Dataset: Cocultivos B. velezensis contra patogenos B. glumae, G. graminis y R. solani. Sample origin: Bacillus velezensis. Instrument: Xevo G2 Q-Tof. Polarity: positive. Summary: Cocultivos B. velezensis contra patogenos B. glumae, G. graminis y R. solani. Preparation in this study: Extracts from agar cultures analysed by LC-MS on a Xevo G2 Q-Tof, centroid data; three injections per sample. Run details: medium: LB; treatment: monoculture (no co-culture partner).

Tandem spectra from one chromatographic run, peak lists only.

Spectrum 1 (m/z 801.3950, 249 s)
{"peakList": [[79.0574,30],[107.0532,126],[117.0579,999],[118.0618,31],[119.0492,22],[133.0692,55],[135.0831,644],[136.0874,61],[145.0665,35],[145.1018,30],[147.0827,35],[161.0980,214],[173.1002,683],[174.1008,132],[191.1108,213],[192.1121,50],[209.1224,24],[221.1279,25],[233.1215,268],[234.1237,58],[251.1345,26],[293.1559,68],[305.1585,91],[324.1665,24],[411.2360,28],[413.2320,27],[531.2773,41],[567.2206,26]]}

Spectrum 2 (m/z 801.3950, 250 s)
{"peakList": [[107.0505,245],[117.0576,728],[119.0865,24],[121.0635,55],[133.0724,69],[135.0839,871],[136.0854,65],[145.0681,166],[145.1062,98],[147.0843,74],[148.0908,40],[149.0907,31],[161.1013,167],[173.0996,999],[174.1025,69],[175.1136,35],[191.1115,160],[192.1113,25],[209.1086,54],[209.1227,31],[233.1237,192],[234.1253,41],[249.1166,23],[265.1348,47],[293.1564,59],[305.1562,119],[309.1413,23],[531.2771,42]]}

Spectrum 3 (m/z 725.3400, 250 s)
{"peakList": [[109.0801,20],[144.0827,5],[172.1301,6],[205.0351,5],[247.1110,16],[250.1464,9],[261.1429,5],[283.1746,7],[286.1472,5],[299.2643,6],[325.1727,6],[341.1383,5],[343.0781,6],[379.7260,5],[381.1799,6],[383.1346,8],[396.9383,6],[434.3694,5],[493.2565,8],[494.2164,23],[579.2793,6],[584.0280,5],[593.2632,7],[607.7087,6],[608.2830,12],[609.2922,10],[641.1801,5],[725.3375,999]]}

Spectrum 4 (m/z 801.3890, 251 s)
{"peakList": [[91.0588,40],[107.0511,63],[117.0572,777],[118.0611,44],[133.0703,61],[134.0718,24],[135.0827,742],[136.0880,59],[143.0899,27],[145.0692,121],[145.1023,50],[147.0836,67],[158.0765,40],[159.0869,26],[161.0992,133],[162.1008,45],[173.0994,999],[174.1032,122],[175.1162,26],[191.1109,276],[192.1177,22],[209.1217,90],[233.1210,305],[268.1439,35],[305.1600,90],[305.1840,24],[323.1529,22],[531.2721,31]]}

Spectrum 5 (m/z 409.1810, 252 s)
{"peakList": [[86.0101,22],[88.0266,23],[103.9595,34],[108.9167,29],[110.9167,22],[130.0702,22],[148.0183,44],[151.9626,999],[153.9606,337],[171.9714,28],[194.0084,846],[195.0067,44],[196.0081,363],[197.0145,27],[212.0220,123],[214.0237,61],[236.0569,777],[237.0560,82],[238.0564,203],[249.1508,29],[254.0712,68],[256.0674,62],[338.2187,24],[409.1827,43]]}

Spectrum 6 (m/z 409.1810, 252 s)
{"peakList": [[103.9589,64],[108.9180,35],[137.9476,38],[148.0223,29],[151.9621,852],[152.9649,42],[153.9588,303],[165.1064,46],[169.9695,63],[171.9675,32],[194.0107,999],[195.0141,42],[196.0077,327],[197.0087,30],[212.0193,81],[213.0237,22],[214.0179,26],[232.7487,45],[236.0582,554],[237.0573,46],[238.0443,38],[238.0571,167],[254.0700,103],[256.0569,55],[332.1336,31]]}

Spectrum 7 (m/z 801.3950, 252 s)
{"peakList": [[91.0558,32],[95.0535,26],[105.0711,26],[107.0522,165],[117.0576,744],[127.0589,30],[133.0681,59],[135.0838,839],[136.0860,62],[145.0653,118],[145.1045,33],[147.0835,107],[148.0857,23],[158.0788,26],[159.0840,29],[161.0993,204],[173.1001,999],[174.1051,162],[191.1125,185],[209.1197,175],[233.1222,239],[234.1275,45],[264.1918,29],[290.1380,26],[293.1603,89],[305.1543,113],[393.1834,26],[399.2182,25]]}

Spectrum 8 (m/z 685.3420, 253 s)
{"peakList": [[107.0525,162],[135.0837,999],[136.0875,79],[147.0838,24],[173.0996,224],[174.1048,24],[191.1105,68],[209.1218,122],[325.1848,34],[457.2485,44]]}

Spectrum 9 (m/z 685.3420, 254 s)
{"peakList": [[107.0523,175],[133.0680,26],[135.0837,999],[136.0863,73],[147.0847,28],[161.0989,21],[173.0999,201],[191.1125,37],[209.1210,87],[325.1868,33],[457.2387,34]]}

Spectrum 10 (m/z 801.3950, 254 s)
{"peakList": [[105.0719,36],[107.0534,90],[108.0538,31],[117.0575,593],[121.0704,28],[128.0647,29],[133.0688,48],[135.0836,695],[136.0902,80],[145.0687,147],[145.1048,30],[147.0831,75],[155.0897,29],[161.1013,108],[173.0997,999],[174.1044,119],[175.1077,30],[191.1104,155],[205.0762,38],[209.1222,144],[233.1202,201],[251.1408,25],[267.1389,45],[279.1380,35],[293.1622,86],[305.1602,87],[306.1644,31],[684.1990,31]]}

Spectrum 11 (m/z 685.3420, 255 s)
{"peakList": [[107.0518,150],[133.0679,29],[135.0835,999],[136.0875,83],[145.0688,21],[147.0832,27],[173.1000,199],[174.1006,26],[191.1112,44],[209.1210,108],[325.1856,25],[457.2454,47],[458.2504,23]]}

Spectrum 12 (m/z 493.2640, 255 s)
{"peakList": [[79.0539,49],[91.0543,70],[95.0526,87],[107.0542,389],[108.0298,42],[115.0564,23],[134.0811,45],[135.0840,999],[136.0837,102],[140.0609,33],[172.1003,41],[173.1007,64],[191.1100,32],[209.1235,63],[210.1188,49],[213.1304,24],[222.1116,22],[240.1534,34],[261.1393,21],[279.8798,21],[301.1772,21],[301.2644,34],[320.2170,23],[349.2892,23]]}

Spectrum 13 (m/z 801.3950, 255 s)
{"peakList": [[105.0719,45],[107.0523,140],[117.0577,693],[121.0678,31],[131.0536,57],[131.0924,31],[132.0562,33],[133.0690,69],[135.0831,999],[136.0884,120],[145.0676,123],[147.0841,85],[161.1013,117],[173.0997,998],[174.1026,168],[191.1118,149],[209.1226,206],[233.1215,354],[234.1066,25],[234.1312,49],[251.1312,41],[279.1422,25],[280.1409,25],[282.1020,24],[305.1601,117],[307.1824,60],[325.0413,34],[531.2794,31]]}

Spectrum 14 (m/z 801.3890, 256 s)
{"peakList": [[105.0738,33],[107.0519,154],[115.0509,32],[117.0579,849],[130.0824,26],[132.0577,22],[133.0676,44],[135.0835,671],[136.0890,64],[145.0686,63],[145.1061,54],[147.0881,87],[161.1003,80],[173.1004,999],[174.1035,151],[191.1101,172],[209.1030,33],[209.1219,110],[233.1214,221],[251.1307,21],[267.1421,37],[293.1565,37],[305.1572,200],[306.1620,37],[321.1554,25],[399.2086,34],[531.2896,33],[786.2874,24]]}

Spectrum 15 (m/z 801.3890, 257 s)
{"peakList": [[91.0562,20],[95.0517,25],[107.0535,100],[117.0574,730],[118.0625,37],[133.0699,74],[135.0844,558],[136.0874,43],[145.0669,109],[145.1044,44],[147.0837,58],[155.0868,25],[158.0751,24],[161.0999,75],[173.0994,999],[174.1020,107],[184.0779,21],[191.1092,123],[209.1200,68],[233.1221,178],[234.1284,21],[251.1372,38],[305.1557,150],[306.1637,24],[399.2249,23],[531.2762,69]]}

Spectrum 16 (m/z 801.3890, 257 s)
{"peakList": [[105.0736,26],[107.0517,88],[117.0582,702],[118.0609,39],[131.0499,27],[133.0666,33],[135.0840,608],[136.0862,58],[145.0692,91],[145.1066,33],[147.0819,44],[161.1016,84],[173.0998,999],[174.1046,85],[191.1105,139],[192.1117,29],[209.1228,63],[233.1215,170],[305.1599,116],[531.2739,44]]}

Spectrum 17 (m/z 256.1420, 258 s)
{"peakList": [[77.0417,68],[92.0520,70],[93.0599,95],[94.0668,608],[106.0655,114],[107.0760,242],[108.0837,999],[109.0899,65],[110.0676,69],[121.0911,62],[126.0422,158],[129.0683,88],[130.0687,95],[135.0742,178],[138.0518,142],[139.0639,63],[140.0372,56],[140.0619,93],[141.0694,80],[142.0731,46],[152.0741,825],[153.0821,567],[153.1540,59],[154.0764,242],[157.1022,49],[159.1000,103],[164.1480,95],[198.1271,65]]}

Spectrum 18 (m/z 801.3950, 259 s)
{"peakList": [[105.0724,23],[107.0534,94],[117.0581,790],[118.0608,37],[133.0683,32],[135.0834,564],[136.0866,25],[145.0688,84],[145.1044,38],[147.0820,39],[161.0985,63],[173.0994,999],[174.1024,62],[191.1105,158],[209.1230,38],[233.1210,197],[251.1340,41],[305.1603,106],[306.1616,30],[399.2206,20],[531.2870,45]]}

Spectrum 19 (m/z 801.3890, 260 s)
{"peakList": [[107.0528,125],[117.0578,927],[118.0629,60],[133.0696,62],[135.0837,585],[136.0860,40],[145.0666,93],[145.1054,30],[147.0821,68],[161.0988,91],[173.0998,999],[174.1016,136],[175.1180,23],[191.1110,197],[209.1220,24],[233.1209,237],[234.1235,37],[251.1326,51],[305.1596,113],[306.1636,27],[531.2757,35],[532.2801,20]]}

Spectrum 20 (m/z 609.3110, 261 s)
{"peakList": [[84.0854,244],[91.0567,71],[102.0502,43],[107.0513,221],[117.0585,618],[129.0754,65],[131.0497,97],[131.0880,42],[135.0844,999],[136.0917,122],[144.0558,90],[147.0813,141],[149.0392,123],[149.0591,127],[173.0972,353],[173.1081,111],[174.1028,204],[174.1301,37],[185.0989,35],[209.1215,38],[235.1242,35],[251.1363,47],[279.1391,73],[281.1375,35],[370.2997,38],[403.0962,48],[442.2944,85],[526.7025,44]]}

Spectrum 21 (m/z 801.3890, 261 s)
{"peakList": [[107.0525,104],[115.0566,26],[117.0579,859],[118.0637,21],[133.0693,67],[135.0836,645],[136.0869,28],[145.0674,80],[145.1042,61],[147.0824,83],[158.0779,32],[161.1023,71],[173.0996,999],[174.1036,99],[175.1063,21],[191.1094,214],[209.1214,93],[233.1214,204],[234.1354,30],[251.1297,39],[305.1579,85],[306.1658,32],[531.2833,62]]}

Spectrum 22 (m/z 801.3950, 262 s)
{"peakList": [[107.0513,129],[117.0577,667],[128.0634,27],[130.0827,21],[133.0707,67],[135.0842,603],[136.0872,26],[145.0678,131],[147.0872,57],[155.0937,27],[158.0743,35],[161.1029,98],[162.1000,28],[171.0825,21],[173.0998,999],[174.1042,119],[191.1113,114],[233.1210,247],[247.1384,20],[251.1423,27],[262.1102,21],[265.1306,27],[267.1449,27],[305.1627,106],[306.1630,33],[347.1989,22],[377.1876,53],[531.2918,39]]}

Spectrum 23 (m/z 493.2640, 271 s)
{"peakList": [[68.0484,205],[105.0777,60],[107.0566,55],[112.0781,102],[114.0899,58],[117.0722,65],[135.0796,54],[144.0986,53],[147.1259,62],[155.0875,80],[157.1604,85],[169.1047,51],[212.2440,129],[213.0919,53],[238.2556,61],[243.1047,67],[244.9510,69],[263.1803,50],[266.2516,263],[267.0092,63],[268.2810,78],[284.2612,82],[293.1538,69],[295.2664,83],[363.2086,80],[364.2087,65],[407.2268,999],[408.2228,198]]}

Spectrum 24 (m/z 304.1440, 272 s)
{"peakList": [[117.0626,46],[128.0639,108],[129.0745,30],[133.0329,35],[154.0821,38],[155.0892,59],[156.0841,352],[157.0910,260],[158.0950,50],[169.0879,31],[170.0998,999],[171.1062,463],[172.1149,270],[173.1140,37],[178.0827,51],[180.0898,30],[182.0989,114],[184.1143,58],[193.1057,41],[194.0972,31],[195.1071,68],[196.1162,136],[197.1199,68],[198.1255,38],[210.1008,46],[210.1322,182],[211.1380,55],[256.1354,34]]}

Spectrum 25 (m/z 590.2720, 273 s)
{"peakList": [[130.0811,689],[131.0726,464],[144.0841,352],[167.1202,366],[173.0991,352],[174.8580,352],[180.0770,394],[184.1139,352],[196.1348,464],[200.1694,900],[203.1506,394],[205.1309,422],[211.1537,732],[226.1387,380],[292.1171,366],[301.1815,352],[304.1676,380],[336.1412,535],[374.1471,394],[392.0998,478],[414.1797,816],[441.2167,619],[445.2773,380],[516.8018,802],[517.7664,577],[518.7668,999],[555.7568,352],[576.3023,464]]}

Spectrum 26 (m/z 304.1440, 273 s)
{"peakList": [[87.0285,60],[128.0657,65],[129.0737,30],[133.0350,202],[141.0726,39],[143.0791,41],[152.0661,31],[154.0755,49],[156.0836,280],[157.0930,210],[167.0855,81],[168.0818,56],[169.0894,47],[170.0998,999],[171.1068,502],[172.1147,336],[173.1211,33],[182.1020,76],[184.1153,194],[193.1047,40],[194.1032,60],[195.1073,72],[196.1155,176],[197.1175,47],[210.1331,206],[228.1021,37],[241.1188,38],[256.1377,31]]}

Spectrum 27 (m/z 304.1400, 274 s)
{"peakList": [[87.0282,80],[128.0643,59],[129.0724,49],[133.0347,139],[142.0792,25],[153.0731,33],[155.0852,29],[156.0839,277],[157.0911,299],[158.0956,26],[167.0830,54],[168.0853,59],[169.0939,60],[170.0998,999],[171.1071,610],[172.1146,367],[173.1174,26],[180.0833,39],[182.0994,80],[184.1165,104],[194.1004,27],[195.1050,63],[196.1161,113],[197.1227,41],[210.1312,242],[211.1330,26],[228.1083,26],[304.1401,27]]}

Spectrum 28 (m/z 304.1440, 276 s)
{"peakList": [[87.0290,110],[91.0569,41],[128.0647,65],[129.0717,52],[133.0344,112],[153.0730,35],[154.0734,33],[155.0872,40],[156.0836,326],[157.0916,346],[167.0812,42],[169.0931,40],[170.1003,999],[171.1074,545],[172.1151,363],[173.1169,45],[181.0943,29],[182.0996,47],[184.1172,90],[193.1061,42],[194.1013,37],[195.1065,54],[196.1157,149],[197.1226,37],[210.1324,222],[211.1321,38],[228.1007,29],[256.1365,35]]}

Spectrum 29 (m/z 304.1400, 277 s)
{"peakList": [[128.0649,91],[129.0735,58],[133.0353,80],[135.0383,38],[153.0688,63],[155.0853,88],[156.0843,342],[157.0910,259],[158.0947,29],[167.0763,34],[168.0837,66],[169.0905,41],[170.0996,999],[171.1066,547],[172.1140,333],[178.0831,63],[182.1005,73],[183.1069,33],[184.1147,179],[193.1055,59],[194.1022,53],[195.1084,75],[196.1141,174],[197.1237,38],[207.8832,34],[210.1319,309],[211.1351,43],[304.1434,34]]}

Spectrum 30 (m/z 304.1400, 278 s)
{"peakList": [[87.0304,76],[128.0725,51],[133.0334,169],[141.0736,112],[155.0919,121],[156.0835,290],[157.0923,442],[167.0758,44],[168.0824,48],[170.1009,999],[171.1065,572],[172.1161,498],[173.1162,115],[180.0843,85],[182.0970,64],[184.1147,301],[194.1000,99],[195.1081,64],[196.1120,143],[209.1333,77],[209.8884,45],[210.0887,119],[210.1284,270],[211.1354,150],[212.1417,81],[227.8858,56],[228.1108,77],[245.8999,45]]}

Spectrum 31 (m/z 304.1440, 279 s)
{"peakList": [[87.0276,268],[87.0773,68],[91.0582,255],[105.0058,135],[128.0612,142],[133.0325,173],[156.0827,518],[157.0971,107],[165.0698,195],[167.0843,112],[169.0908,137],[170.0985,999],[171.1068,578],[172.1138,479],[180.0804,79],[184.1184,90],[195.1110,126],[196.1119,165],[197.1277,79],[205.0897,98],[207.8818,335],[209.8780,123],[210.1335,215],[211.1382,93],[212.1515,78],[245.1390,89],[262.1584,73],[289.1564,72]]}

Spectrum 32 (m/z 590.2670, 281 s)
{"peakList": [[91.0562,471],[107.0544,452],[107.9709,434],[117.0558,434],[133.0817,415],[136.0836,434],[145.1018,434],[152.1154,471],[153.0697,471],[169.1063,434],[178.0224,452],[181.0595,565],[224.1556,434],[240.1472,942],[243.1260,528],[245.1100,509],[273.2070,434],[291.1190,434],[302.1047,434],[329.1447,452],[342.9571,452],[358.7520,490],[469.7586,565],[480.7388,452],[506.2397,509],[516.7751,452],[573.4989,528],[575.5295,999]]}

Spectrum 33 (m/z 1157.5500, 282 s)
{"peakList": [[710.2935,7],[1129.4916,7],[1157.5554,999]]}

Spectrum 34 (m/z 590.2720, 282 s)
{"peakList": [[89.0659,240],[96.0790,150],[144.0700,150],[158.0881,198],[193.0254,246],[209.1221,150],[210.2372,178],[213.1671,192],[227.1315,452],[253.1522,315],[265.1006,171],[327.1556,157],[351.1228,226],[368.1917,192],[382.2119,999],[382.2617,150],[404.0965,308],[407.1783,164],[432.2499,280],[445.3771,171],[457.2632,157],[458.1730,185],[520.3155,171],[520.7687,150]]}

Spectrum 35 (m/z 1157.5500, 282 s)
{"peakList": [[282.9648,12],[559.2380,5],[744.9512,6],[756.3698,7],[864.0834,6],[1027.5398,11],[1149.0776,6],[1157.5596,999]]}

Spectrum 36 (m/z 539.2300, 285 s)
{"peakList": [[57.0342,85],[59.9941,133],[103.0559,122],[107.0522,166],[113.0849,170],[117.0575,517],[131.0737,379],[135.0910,102],[137.0904,160],[145.0727,122],[163.1257,92],[173.1020,561],[215.0579,82],[233.1296,85],[238.1031,88],[251.1766,180],[251.8063,88],[302.1305,105],[307.1992,197],[357.1848,204],[375.1717,85],[376.1705,133],[466.1983,92],[471.2403,95],[479.2128,999],[479.2762,116],[480.2107,697],[481.2133,217]]}

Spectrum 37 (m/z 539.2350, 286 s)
{"peakList": [[117.0545,239],[131.0736,197],[135.0823,83],[143.0774,95],[145.0685,81],[147.0889,54],[173.0991,482],[174.0943,64],[214.0974,48],[233.1192,96],[234.1249,60],[255.1763,56],[261.0286,77],[264.1221,56],[268.1501,67],[311.1013,54],[314.1987,52],[320.1454,48],[353.2072,54],[354.2816,48],[413.9891,48],[417.3140,208],[427.1706,87],[438.2003,50],[459.5193,64],[460.7986,60],[479.2077,999],[480.2105,152]]}

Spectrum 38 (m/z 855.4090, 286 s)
{"peakList": [[112.0429,5],[163.1000,8],[163.9686,8],[173.0915,10],[235.1210,6],[423.1667,30],[432.2870,5],[454.2004,5],[466.1285,6],[481.2172,5],[493.2278,5],[498.3519,7],[575.2977,5],[602.5148,7],[605.5669,6],[609.3013,5],[646.3018,7],[665.5775,9],[698.1326,12],[706.5118,5],[729.4258,13],[739.3444,5],[740.3626,7],[781.3651,21],[796.3883,5],[822.4504,6],[839.0729,16],[855.4045,999]]}

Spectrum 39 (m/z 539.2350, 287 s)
{"peakList": [[117.0561,185],[118.0616,44],[127.0584,25],[131.0761,213],[135.0839,103],[145.0645,64],[173.1017,387],[174.1033,106],[192.0609,51],[208.1048,25],[233.0703,27],[251.1357,25],[252.1443,33],[256.1082,31],[256.2271,37],[259.1084,29],[293.0941,44],[307.2216,37],[321.2084,33],[367.1507,40],[407.1871,68],[465.1902,223],[466.2002,149],[467.2027,47],[479.2064,999],[480.2102,219],[481.2133,68],[539.2292,369]]}

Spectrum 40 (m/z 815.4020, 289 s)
{"peakList": [[95.0538,47],[107.0558,60],[117.0576,388],[131.0732,445],[132.0753,33],[133.0661,81],[135.0840,733],[145.0670,91],[145.1039,35],[147.0860,69],[155.0920,34],[158.0813,32],[161.0982,142],[173.0999,999],[174.1043,40],[175.1194,38],[184.0789,52],[185.0582,30],[191.1106,176],[209.1197,102],[233.1192,69],[247.1388,97],[262.0968,27],[268.1403,77],[293.1584,84],[305.1591,72],[386.2102,28],[701.6391,28]]}

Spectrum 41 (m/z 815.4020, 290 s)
{"peakList": [[107.0511,262],[108.0610,38],[117.0586,331],[131.0725,226],[132.0719,70],[133.0660,48],[135.0847,474],[136.0855,48],[145.0676,75],[145.1125,42],[161.1014,160],[162.1027,38],[173.0992,999],[174.0997,83],[184.0720,48],[191.1093,232],[209.1187,132],[210.1277,60],[233.1241,173],[247.1330,70],[249.1260,33],[265.1547,33],[305.1586,33],[307.1729,42],[372.8044,42],[531.2791,44],[709.2984,32],[781.3613,35]]}

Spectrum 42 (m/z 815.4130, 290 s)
{"peakList": [[107.0397,111],[107.0521,184],[117.0582,464],[130.0817,45],[131.0747,383],[132.0770,51],[135.0851,580],[136.1104,48],[145.0679,128],[145.1001,39],[147.0876,58],[161.0978,156],[173.0985,999],[174.1020,111],[189.0954,47],[191.1122,283],[209.1221,83],[213.0985,37],[233.1239,119],[247.1411,171],[248.1413,39],[257.0026,42],[305.1494,73],[305.1668,74],[306.1642,96],[307.1846,59],[515.2773,58],[531.2878,43]]}

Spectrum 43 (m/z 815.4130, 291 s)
{"peakList": [[105.0741,46],[107.0556,125],[117.0573,311],[129.0627,48],[130.0822,49],[131.0738,316],[133.0618,93],[133.0790,44],[135.0841,887],[136.0839,41],[138.1208,44],[143.0870,44],[145.0676,66],[147.0856,40],[155.0924,49],[158.0791,46],[161.1005,175],[162.1002,113],[173.1008,999],[184.0806,101],[191.1114,178],[233.1208,115],[234.1024,47],[247.1382,160],[305.1584,80],[427.1832,53],[531.2784,79],[782.3360,45]]}

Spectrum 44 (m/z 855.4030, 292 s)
{"peakList": [[795.3782,9],[855.3981,999]]}

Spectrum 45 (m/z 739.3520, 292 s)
{"peakList": [[135.0822,14],[161.1022,7],[173.1009,8],[184.1356,10],[193.0565,8],[203.1485,7],[212.0850,9],[225.1741,9],[247.0965,6],[250.1510,7],[284.2656,7],[288.0661,9],[295.1576,9],[365.1572,7],[383.1956,8],[437.9846,6],[462.0511,6],[494.2447,7],[527.6022,15],[551.0296,16],[552.4727,13],[572.2788,8],[594.2530,13],[618.4569,10],[680.6912,7],[739.3533,999]]}

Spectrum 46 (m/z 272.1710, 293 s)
{"peakList": [[127.0564,24],[128.0655,95],[129.0743,24],[132.0886,23],[141.0760,63],[142.0752,53],[150.9119,28],[154.0723,23],[155.0935,24],[156.0848,407],[157.0918,377],[158.0999,38],[167.0735,54],[170.1001,999],[171.1087,710],[172.1144,188],[173.0989,24],[173.1188,33],[183.1068,26],[184.1169,120],[185.1239,40],[196.1193,47],[210.1386,66],[211.1429,61],[226.1683,46],[227.1668,33],[228.1044,26],[260.1381,32]]}

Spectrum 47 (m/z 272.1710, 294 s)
{"peakList": [[108.0800,27],[128.0659,53],[129.0727,54],[153.0751,36],[154.0653,51],[155.0816,62],[156.0837,374],[157.0903,636],[168.0841,28],[170.0999,999],[171.1077,726],[172.1129,198],[184.1171,134],[196.0831,30],[196.1140,56],[198.1004,21],[210.1286,21],[211.1038,25],[211.1393,22],[211.9151,41],[226.1630,164],[228.1050,55],[260.1322,42],[272.1713,43]]}

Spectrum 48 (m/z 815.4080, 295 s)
{"peakList": [[79.0577,23],[105.0737,55],[107.0508,25],[117.0578,325],[131.0726,356],[133.0646,32],[135.0830,617],[136.0902,32],[145.0701,38],[145.1082,42],[147.0849,31],[158.0771,42],[161.1021,81],[173.1005,999],[174.0992,131],[175.1118,39],[184.0777,25],[187.1046,48],[191.1114,163],[192.1244,34],[206.1130,27],[209.1224,50],[233.1220,156],[234.1229,37],[247.1326,64],[250.0955,59],[305.1600,124],[531.2753,92]]}

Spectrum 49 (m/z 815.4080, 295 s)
{"peakList": [[107.0541,142],[117.0574,448],[117.0746,74],[118.0596,34],[131.0726,444],[133.0653,121],[135.0835,731],[136.0867,114],[145.0678,66],[145.1026,31],[147.0858,67],[155.0902,51],[161.0990,100],[173.0993,999],[174.0992,90],[174.9867,31],[191.1122,292],[209.1172,118],[233.1236,181],[234.0991,73],[247.1351,64],[265.1379,51],[279.1407,33],[293.1556,40],[305.1593,225],[306.1624,82],[532.2504,46],[576.3544,41]]}

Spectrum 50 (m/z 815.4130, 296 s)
{"peakList": [[91.0534,82],[105.0722,44],[115.0582,40],[117.0584,355],[118.0559,40],[131.0744,561],[132.0784,113],[133.0686,50],[135.0835,915],[145.0564,89],[145.0694,114],[145.1031,62],[146.0679,44],[147.0836,80],[159.0776,55],[161.1033,171],[173.0995,999],[174.1002,108],[189.0962,43],[191.1073,283],[209.1217,138],[233.0821,35],[233.1174,318],[247.1366,155],[305.1651,80],[306.1635,41],[399.2179,33],[531.2739,104]]}

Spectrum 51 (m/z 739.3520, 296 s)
{"peakList": [[107.0835,37],[142.9491,131],[169.1136,35],[189.0989,40],[194.0758,35],[202.1277,45],[235.1282,34],[267.1531,39],[319.2456,34],[360.1919,71],[420.1052,94],[421.2049,37],[430.2446,37],[595.3943,37],[602.3454,40],[607.7078,34],[608.2809,35],[618.2953,43],[621.3470,39],[734.9537,39],[739.3541,999]]}
